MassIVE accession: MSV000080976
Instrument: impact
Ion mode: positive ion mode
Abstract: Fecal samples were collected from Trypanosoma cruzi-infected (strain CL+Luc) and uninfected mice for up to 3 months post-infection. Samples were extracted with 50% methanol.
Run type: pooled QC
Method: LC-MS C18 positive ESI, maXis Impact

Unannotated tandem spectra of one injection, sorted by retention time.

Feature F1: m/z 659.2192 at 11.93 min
158.9670=24
554.3796=24
644.9293=33
645.1820=60
645.4388=28
655.9384=467
656.1879=1000
656.3235=29
656.4411=741
656.6911=432
656.8367=28
656.9383=231
657.1923=83
657.4470=71

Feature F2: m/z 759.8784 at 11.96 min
99.0853=385
117.0968=458
132.1008=443
157.1256=320
226.9549=396
351.2264=331
447.2915=389
460.3137=447
707.4835=433
737.4921=331
740.1750=575
740.5079=1000
740.8562=473
758.1700=327

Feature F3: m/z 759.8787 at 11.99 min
99.0846=540
117.0969=677
402.2612=566
438.2907=672
460.3082=561
467.3173=536
489.3297=530
496.8390=591
525.3525=515
576.4014=475
717.9974=540
737.4979=536
740.5201=1000
744.8586=490

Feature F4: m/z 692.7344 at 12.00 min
158.9646=886
170.0327=517
226.9565=1000
497.3195=658
525.3587=671
554.3820=624
627.4116=584
659.4339=510

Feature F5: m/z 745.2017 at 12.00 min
409.2758=57
438.2883=60
679.4641=65
703.9796=57
725.4988=1000
725.8348=786
725.9925=88
726.1668=661
726.5015=255
726.8415=66
727.1810=62
741.5054=58
743.0125=81
743.2567=108

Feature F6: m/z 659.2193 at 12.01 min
216.9244=41
226.9563=46
644.9373=89
645.1860=90
645.4313=100
655.9445=548
656.0745=35
656.1907=1000
656.2811=54
656.4412=739
656.6971=358
656.9442=193
657.1992=63
657.4347=39

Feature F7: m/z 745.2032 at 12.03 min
409.2657=149
467.3065=141
525.3489=109
621.4251=113
679.4657=136
725.4962=891
725.7369=180
725.8299=1000
726.1653=691
726.4943=372
737.5023=155
742.9942=128
743.2523=179
743.5065=171

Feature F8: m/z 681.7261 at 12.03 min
158.9659=266
216.9234=254
226.9541=360
424.2676=272
475.3120=245
644.9354=263
666.4470=299
667.1981=544
678.2126=384
678.4614=704
678.7053=607
678.9580=272
679.4526=1000
679.9385=254

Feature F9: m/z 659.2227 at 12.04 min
158.9653=49
226.9548=115
554.3703=45
644.9378=57
645.1844=70
645.4359=87
655.9344=424
656.1284=49
656.1907=1000
656.4409=716
656.6863=366
656.9420=188
657.1981=110
657.4455=112

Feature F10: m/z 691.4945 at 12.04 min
216.9283=453
226.9545=646
460.3021=360
526.3384=257
554.3713=309
591.3906=293
621.4094=254
670.7162=585
670.9536=1000
671.1981=598
688.9672=405
689.2061=486
689.4517=273
689.4974=296

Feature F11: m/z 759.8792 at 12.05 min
186.1290=531
216.9263=437
226.9565=815
373.2408=403
380.2490=415
402.2592=472
431.2799=1000
438.2924=568
467.3096=522
489.3219=514
496.3253=398
496.8287=403
607.4018=398
740.2498=454

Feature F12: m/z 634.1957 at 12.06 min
158.9706=467
216.9261=274
226.9538=1000
380.2495=416
432.2771=342
505.3282=238
631.4803=250
